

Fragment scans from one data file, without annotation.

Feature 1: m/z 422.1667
370.1882 100
371.1637 21
372.1667 4
